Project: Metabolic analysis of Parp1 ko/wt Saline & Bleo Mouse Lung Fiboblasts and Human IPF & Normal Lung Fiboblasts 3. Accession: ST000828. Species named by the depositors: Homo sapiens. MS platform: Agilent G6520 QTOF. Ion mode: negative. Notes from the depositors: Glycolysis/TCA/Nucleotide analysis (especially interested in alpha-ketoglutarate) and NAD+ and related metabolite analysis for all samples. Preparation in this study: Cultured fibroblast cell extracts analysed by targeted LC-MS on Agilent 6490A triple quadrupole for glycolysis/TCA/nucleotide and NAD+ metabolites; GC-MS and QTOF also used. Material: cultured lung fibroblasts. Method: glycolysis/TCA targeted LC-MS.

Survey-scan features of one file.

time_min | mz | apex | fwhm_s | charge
2.37 | 121.034 | 1.6e3 | 64 | -
2.42 | 439.297 | 1.2e3 | 15 | 1
2.44 | 176.990 | 1.5e3 | 18 | -
2.45 | 856.979 | 2.7e3 | 19 | -
2.45 | 390.828 | 1.6e3 | 8 | -
2.45 | 884.007 | 1.5e3 | 16 | 1
2.47 | 955.972 | 4.6e5 | 26 | 1
2.47 | 119.036 | 3.2e5 | 22 | 1
2.47 | 966.996 | 1.3e4 | 348 | -
2.47 | 857.974 | 4.5e3 | 18 | 1
2.47 | 581.957 | 4.0e3 | 18 | -
2.47 | 941.003 | 3.8e3 | 16 | -
2.47 | 1005.969 | 2.7e3 | 22 | 1
2.47 | 437.300 | 2.5e3 | 15 | -
2.49 | 593.978 | 1.4e3 | 23 | -
2.50 | 755.982 | 3.6e3 | 25 | 1
2.50 | 152.930 | 1.7e3 | 17 | -
2.50 | 388.832 | 1.4e3 | 7 | -
2.52 | 715.971 | 3.2e3 | 14 | 1
2.54 | 996.011 | 1.9e5 | 28 | 1
2.54 | 727.992 | 1.8e4 | 21 | 1
2.54 | 940.000 | 1.7e4 | 17 | -
2.54 | 982.994 | 1.6e4 | 39 | 1
2.54 | 855.977 | 1.4e4 | 25 | -
2.54 | 116.927 | 1.0e4 | 6 | 1
2.54 | 896.016 | 6.9e3 | 22 | 1
2.54 | 827.986 | 5.5e3 | 21 | 1
2.54 | 967.998 | 2.9e3 | 194 | -
2.54 | 150.932 | 2.4e3 | 8 | -
2.54 | 693.970 | 2.4e3 | 13 | -
2.54 | 151.054 | 2.3e3 | 7 | -
2.54 | 366.275 | 1.9e3 | 8 | -
2.54 | 116.970 | 1.8e3 | 53 | -
2.54 | 768.527 | 1.6e3 | 6 | 1
2.54 | 796.022 | 1.5e3 | 19 | -
2.54 | 1007.995 | 1.4e3 | 22 | -
2.54 | 1046.007 | 1.2e3 | 38 | -
2.54 | 357.931 | 1.2e3 | 18 | -
2.54 | 469.944 | 1.1e3 | 19 | -
2.55 | 338.245 | 3.2e3 | 6 | -
2.55 | 366.278 | 1.9e3 | 10 | -
2.55 | 369.242 | 1.8e3 | 6 | 1
2.55 | 367.225 | 1.5e3 | 6 | -
2.55 | 271.156 | 1.3e3 | 7 | -
2.57 | 409.310 | 5.8e4 | 6 | 1
2.57 | 211.133 | 6.2e3 | 6 | -
2.57 | 239.059 | 3.3e3 | 8 | -
2.57 | 223.026 | 2.6e3 | 14 | 1
2.59 | 235.179 | 2.8e3 | 7 | -
2.59 | 132.899 | 1.9e3 | 17 | -
2.59 | 137.891 | 1.3e3 | 21 | -
2.60 | 134.893 | 2.9e4 | 31 | 1
2.60 | 233.154 | 3.0e3 | 9 | -
2.62 | 284.265 | 1.4e3 | 13 | -
2.67 | 194.905 | 2.3e3 | 78 | -
2.72 | 253.216 | 1.3e3 | 19 | -
2.82 | 171.101 | 1.1e3 | 35 | -
2.83 | 253.215 | 1.4e3 | 18 | -
2.88 | 263.053 | 1.4e3 | 21 | -
2.90 | 208.070 | 1.3e3 | 19 | -
2.90 | 176.045 | 1.1e3 | 16 | -
2.92 | 281.247 | 1.3e3 | 63 | -
2.97 | 715.975 | 1.3e3 | 7 | -
3.03 | 755.982 | 2.0e3 | 188 | -
3.03 | 115.076 | 1.8e3 | 92 | -
3.03 | 274.050 | 1.5e3 | 23 | -
3.07 | 263.053 | 1.3e3 | 9 | -
3.08 | 263.050 | 1.5e3 | 14 | -
3.10 | 193.055 | 1.5e3 | 11 | -
3.13 | 129.091 | 1.1e3 | 138 | -
3.28 | 421.225 | 4.5e4 | 12 | 1
3.35 | 121.031 | 1.3e3 | 34 | -
3.35 | 274.052 | 1.2e3 | 24 | -
3.38 | 263.054 | 1.6e3 | 13 | -
3.41 | 208.071 | 1.6e3 | 56 | -
3.50 | 293.178 | 1.6e3 | 17 | 1
3.51 | 250.143 | 1.7e3 | 9 | -
3.51 | 263.052 | 1.7e3 | 32 | -
3.55 | 217.003 | 3.3e3 | 173 | -
3.55 | 653.298 | 1.1e3 | 15 | 1
3.58 | 265.145 | 2.2e3 | 11 | -
3.63 | 265.148 | 2.3e3 | 14 | -
3.65 | 325.182 | 1.7e3 | 13 | -
3.66 | 121.034 | 1.3e3 | 35 | -
3.75 | 311.167 | 2.1e3 | 17 | 1
3.78 | 339.326 | 1.1e3 | 20 | -
3.86 | 305.018 | 1.1e3 | 29 | -
3.89 | 245.042 | 9.7e3 | 56 | 1
3.91 | 248.971 | 1.2e4 | 100 | -
3.91 | 134.046 | 1.3e3 | 32 | -
3.91 | 208.071 | 1.3e3 | 42 | -
3.93 | 248.043 | 2.0e3 | 83 | -
3.94 | 209.066 | 2.3e3 | 57 | -
3.98 | 311.294 | 2.9e3 | 17 | 1
4.01 | 253.216 | 1.5e3 | 45 | -
4.01 | 176.988 | 1.3e3 | 33 | -
4.06 | 274.048 | 1.2e3 | 15 | -
4.06 | 271.084 | 1.1e3 | 59 | -
4.18 | 283.264 | 3.7e5 | 16 | 1
4.18 | 379.250 | 7.4e3 | 17 | 1
4.18 | 319.239 | 1.7e3 | 15 | -
4.23 | 305.019 | 1.1e3 | 12 | -
4.26 | 193.053 | 2.1e3 | 116 | -
4.29 | 269.247 | 3.3e3 | 19 | -
4.33 | 281.248 | 2.2e3 | 56 | 1
4.41 | 281.246 | 1.9e3 | 9 | -
4.46 | 150.934 | 1.1e3 | 57 | -
4.47 | 255.232 | 7.1e4 | 20 | 1
4.47 | 351.220 | 1.8e3 | 17 | 1
4.49 | 274.051 | 1.5e3 | 57 | -
4.51 | 345.089 | 1.1e3 | 15 | -
4.52 | 208.934 | 1.2e3 | 67 | -
4.52 | 171.101 | 1.2e3 | 80 | -
4.56 | 121.030 | 1.2e3 | 13 | -
4.59 | 241.216 | 2.8e3 | 169 | -
4.59 | 263.052 | 1.7e3 | 49 | -
4.61 | 241.072 | 1.6e3 | 19 | -
4.66 | 208.071 | 1.7e3 | 148 | -
4.66 | 297.242 | 1.4e3 | 21 | -
4.66 | 121.033 | 1.2e3 | 63 | -
4.71 | 208.931 | 1.2e3 | 8 | -
4.72 | 171.100 | 1.2e3 | 8 | -
4.74 | 151.052 | 1.5e3 | 12 | -
4.76 | 285.100 | 3.3e3 | 202 | -
4.81 | 263.055 | 1.5e3 | 6 | -
4.84 | 253.219 | 1.2e3 | 7 | -
4.86 | 227.201 | 4.2e3 | 24 | 1
4.99 | 235.180 | 1.1e3 | 47 | -
5.00 | 1040.037 | 3.3e4 | 55 | 1
5.00 | 715.973 | 1.5e3 | 16 | -
5.00 | 1031.014 | 1.1e3 | 43 | -
5.00 | 840.007 | 1.1e3 | 13 | -
5.00 | 305.248 | 1.1e3 | 11 | -
5.07 | 174.991 | 1.1e3 | 50 | -
5.09 | 263.052 | 1.7e3 | 22 | -
5.09 | 271.082 | 1.1e3 | 9 | -
5.12 | 1007.999 | 1.3e3 | 175 | -
5.14 | 261.056 | 5.2e3 | 559 | -
5.14 | 935.962 | 1.4e3 | 11 | -
5.14 | 253.216 | 1.3e3 | 52 | -
5.14 | 305.246 | 1.1e3 | 17 | -
5.15 | 305.016 | 1.2e3 | 16 | -
5.20 | 121.032 | 1.3e3 | 28 | -
5.24 | 199.170 | 1.3e3 | 27 | -
5.34 | 253.219 | 1.3e3 | 11 | -
5.37 | 305.015 | 1.3e3 | 15 | -
5.42 | 248.042 | 2.1e3 | 87 | -
5.42 | 208.934 | 1.5e3 | 119 | -
5.47 | 253.216 | 1.3e3 | 49 | -
5.52 | 281.247 | 1.5e3 | 14 | -
5.54 | 193.053 | 2.4e3 | 99 | -
5.54 | 345.089 | 1.4e3 | 50 | -
5.57 | 274.051 | 1.7e3 | 139 | -
5.62 | 176.989 | 1.1e3 | 104 | -
5.75 | 897.019 | 1.1e3 | 92 | -
5.92 | 121.033 | 1.3e3 | 39 | -
5.95 | 281.246 | 1.4e3 | 8 | -
5.98 | 135.892 | 2.0e3 | 27 | -
6.10 | 235.177 | 1.1e3 | 9 | -
6.15 | 223.020 | 1.1e3 | 23 | -
6.18 | 171.137 | 2.2e3 | 230 | -
6.18 | 121.031 | 1.2e3 | 13 | -
6.26 | 281.248 | 1.4e3 | 64 | -
6.26 | 345.088 | 1.3e3 | 78 | -
6.45 | 256.233 | 2.1e3 | 8 | -
6.53 | 253.215 | 1.4e3 | 57 | -
6.53 | 171.101 | 1.4e3 | 32 | -
6.61 | 121.033 | 1.4e3 | 41 | -
6.73 | 299.000 | 1.1e3 | 11 | -
6.84 | 171.137 | 2.3e3 | 101 | -
6.86 | 116.972 | 1.3e3 | 12 | -
6.91 | 208.071 | 1.5e3 | 17 | -
6.93 | 248.043 | 2.5e3 | 139 | -
6.98 | 193.055 | 2.2e3 | 10 | -
7.01 | 208.935 | 1.2e3 | 11 | -
7.18 | 176.989 | 1.2e3 | 72 | -
7.19 | 193.053 | 2.4e3 | 231 | -
7.33 | 208.933 | 1.4e3 | 93 | -
7.34 | 121.033 | 1.2e3 | 24 | -
7.41 | 207.069 | 1.0e4 | 460 | -
7.42 | 116.971 | 1.4e3 | 57 | -
7.47 | 469.363 | 3.0e3 | 17 | 1
7.47 | 176.044 | 2.0e3 | 419 | -
7.47 | 248.045 | 2.0e3 | 12 | -
7.54 | 208.071 | 1.8e3 | 139 | -
7.56 | 175.042 | 1.4e4 | 524 | -
7.57 | 143.106 | 2.1e3 | 36 | -
7.61 | 174.991 | 1.1e3 | 37 | -
7.62 | 263.053 | 1.7e3 | 182 | -
7.67 | 455.346 | 1.2e3 | 17 | 1
7.74 | 208.072 | 1.4e3 | 19 | -
7.77 | 129.091 | 1.2e3 | 66 | -
7.84 | 284.267 | 1.6e3 | 107 | -
7.84 | 270.207 | 1.3e3 | 11 | -
7.86 | 121.032 | 1.4e3 | 34 | -
7.87 | 441.332 | 1.6e3 | 15 | 1
7.91 | 116.972 | 1.3e3 | 17 | -
7.97 | 715.971 | 1.8e3 | 40 | -
7.97 | 693.970 | 1.8e3 | 7 | 1
7.97 | 897.018 | 1.6e3 | 6 | -
